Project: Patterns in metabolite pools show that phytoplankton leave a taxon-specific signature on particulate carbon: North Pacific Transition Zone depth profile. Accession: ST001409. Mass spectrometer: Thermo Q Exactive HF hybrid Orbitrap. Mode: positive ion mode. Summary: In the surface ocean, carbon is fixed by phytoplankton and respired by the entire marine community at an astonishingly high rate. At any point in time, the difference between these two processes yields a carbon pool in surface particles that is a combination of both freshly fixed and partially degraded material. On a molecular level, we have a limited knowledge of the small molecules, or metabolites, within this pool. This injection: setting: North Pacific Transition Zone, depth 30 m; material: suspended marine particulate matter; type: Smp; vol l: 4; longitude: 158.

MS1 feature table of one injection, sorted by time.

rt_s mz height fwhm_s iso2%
749 168.069 1.7e5 149 -
749 156.593 1.7e5 12 -
749 120.081 1.2e5 8 -
749 470.118 8.7e4 9 -
749 492.100 7.9e4 9 -
749 280.264 7.5e4 213 -
749 177.062 6.7e4 9 -
749 393.120 6.1e4 13 -
749 302.994 6.1e4 8 -
749 236.113 4.8e4 10 -
749 312.178 3.4e5 10 -
749 635.169 1.1e5 6 -
749 246.097 1.1e5 14 -
749 218.993 9.7e4 7 -
749 360.199 9.4e4 10 -
749 459.248 8.7e4 12 -
749 84.058 6.9e4 137 -
750 281.012 4.1e5 9 -
750 346.209 1.8e5 13 -
750 546.181 7.6e4 10 -
750 371.187 6.6e4 10 -
751 406.084 4.1e5 6 -
751 274.069 3.9e5 7 -
751 275.171 1.3e5 9 -
751 249.164 6.8e4 11 -
751 192.087 5.5e4 9 -
752 168.079 4.1e5 21 -
752 305.182 3.3e5 9 -
752 376.142 1.8e5 11 -
752 202.071 1.3e5 9 -
752 163.098 6.9e4 186 -
752 501.213 6.6e4 6 -
752 131.047 5.5e4 7 -
752 717.190 5.5e4 9 -
752 201.124 5.3e4 22 -
752 180.102 5.2e4 103 -
752 540.164 5.1e4 7 -
753 502.217 3.8e5 7 -
753 194.085 3.3e5 124 -
753 170.042 2.0e5 8 -
753 613.176 1.7e5 6 -
753 85.029 1.3e5 8 -
753 131.034 1.1e5 8 -
753 351.164 1.0e5 7 -
753 363.199 9.8e4 10 -
753 480.114 9.6e4 7 -
753 322.150 8.4e4 7 -
753 107.061 7.7e4 11 -
753 82.066 6.4e4 12 -
753 390.210 5.0e4 19 -
753 842.260 4.9e4 4 -
753 227.526 4.8e4 38 -
753 85.040 4.7e4 79 -
753 134.071 4.4e4 45 -
753 315.301 4.4e4 133 -
753 381.130 4.4e4 9 -
754 341.051 3.7e5 10 -
754 338.342 3.4e5 442 -
754 488.105 2.6e5 7 -
754 295.114 2.5e5 7 -
754 149.058 2.1e5 8 -
754 398.041 1.9e5 10 -
754 284.172 1.8e5 12 -
754 363.033 1.7e5 11 -
754 227.034 1.2e5 16 -
754 332.193 1.1e5 11 -
754 376.219 8.7e4 9 -
754 504.070 8.6e4 8 -
754 552.139 8.5e4 10 -
754 163.075 6.5e4 214 -
754 172.061 6.5e4 16 -
754 524.247 6.0e4 13 -
754 189.087 4.8e4 8 -
754 313.143 4.7e4 109 -
755 466.123 2.3e5 7 -
755 333.061 1.7e5 9 -
755 479.125 1.0e5 5 -
755 317.096 8.9e4 7 -
755 587.249 6.1e4 10 -
755 147.597 5.5e4 7 -
755 532.068 5.1e4 8 -
755 148.526 4.8e4 5 -
755 315.080 4.3e4 6 -
756 192.024 3.3e5 16 -
756 524.118 1.4e5 7 -
756 306.112 1.3e5 10 -
756 689.212 9.0e4 17 -
756 355.042 8.6e4 12 -
756 339.078 8.3e4 10 -
756 574.121 6.4e4 12 -
756 546.100 6.1e4 9 -
756 510.087 5.9e4 8 -
756 74.072 5.6e4 155 -
756 560.212 5.1e4 7 -
757 395.161 4.5e5 17 -
757 262.051 3.3e5 12 -
757 125.000 2.0e5 16 -
757 86.097 1.6e5 18 -
757 229.097 1.4e5 8 -
757 564.214 1.1e5 7 -
757 353.109 1.1e5 7 -
757 268.061 1.1e5 14 -
757 278.081 8.7e4 9 -
757 210.160 8.1e4 405 -
757 335.192 7.0e4 9 -
757 166.027 6.6e4 11 -
757 142.098 6.5e4 97 -
757 531.136 4.9e4 12 -
757 85.051 4.7e4 135 -
759 367.139 2.1e5 14 -
759 375.091 1.2e5 6 -
759 684.256 1.1e5 29 -
759 185.071 8.1e4 12 -
759 361.059 6.6e4 12 -
759 214.006 6.0e4 8 -
759 249.016 5.2e4 16 -
759 297.108 4.4e4 8 -
759 455.117 1.1e5 7 -
759 403.113 7.9e4 11 -
759 311.124 5.9e4 14 -
759 417.160 4.9e4 9 -
760 650.231 2.1e5 10 -
761 434.187 4.1e5 8 -
761 144.066 2.3e5 7 -
761 401.106 1.1e5 11 -
761 374.215 4.8e4 11 -
761 665.100 4.5e4 7 -
762 453.122 5.4e4 9 -
762 478.214 5.3e4 11 -
762 228.037 5.2e4 12 -
762 448.166 4.7e4 9 -
762 190.082 4.5e4 9 -
763 98.061 8.6e4 18 -
763 182.058 7.3e4 9 -
764 264.090 2.8e5 8 -
764 417.143 9.8e4 15 -
764 264.014 6.9e4 9 -
764 297.035 6.3e4 7 -
764 212.043 5.2e4 5 -
765 275.053 1.8e5 8 -
766 207.059 5.2e4 21 -
767 336.122 5.2e4 11 -
768 292.152 2.2e5 19 -
768 445.165 1.4e5 32 -
768 285.119 9.5e4 14 -
768 375.199 6.9e4 13 -
768 434.170 6.3e4 12 -
768 127.070 4.4e4 76 -
768 222.029 4.4e4 21 -
769 361.075 1.4e5 8 -
769 338.181 7.9e4 10 -
769 339.093 6.1e4 7 -
769 384.025 4.8e4 7 -
770 88.040 4.0e5 9 -
770 389.097 1.9e5 11 -
770 74.024 1.7e5 9 -
770 333.028 1.3e5 7 -
770 116.035 7.1e4 9 -
770 201.087 6.4e4 11 -
770 355.010 5.7e4 7 -
770 431.236 5.2e4 10 -
770 235.000 5.1e4 12 -
770 311.046 5.0e4 6 -
771 305.029 1.4e5 7 -
771 254.045 1.2e5 12 -
771 156.027 6.1e4 6 -
772 219.098 2.9e5 11 -
772 335.064 1.8e5 13 -
772 327.011 1.5e5 8 -
772 213.094 1.1e5 13 -
772 241.080 9.5e4 11 -
772 193.983 4.9e4 6 -
772 482.031 4.8e4 5 -
772 250.075 4.4e4 8 -
772 220.082 1.2e5 17 -
772 448.186 7.4e4 10 -
773 199.991 1.1e5 14 -
773 148.106 8.6e4 102 -
773 123.056 7.9e4 30 -
773 257.608 6.3e4 12 -
773 315.119 5.7e4 7 -
773 363.133 4.6e4 8 -
774 275.135 7.7e4 8 -
775 208.035 4.6e4 10 -
776 489.115 6.5e4 9 -
776 247.129 5.7e4 11 -
777 275.171 3.3e5 21 -
777 187.144 2.2e5 14 -
778 305.171 5.4e4 8 -
778 156.984 5.2e4 34 -
779 105.111 1.1e5 22 -
780 204.087 5.0e4 9 -
781 312.178 1.1e5 15 -
781 318.060 6.3e4 8 -
781 284.172 5.0e4 13 -
782 125.071 3.5e5 512 -
783 308.064 1.5e5 10 -
783 560.079 1.1e5 9 -
783 249.108 5.3e4 18 -
784 112.051 2.6e5 13 -
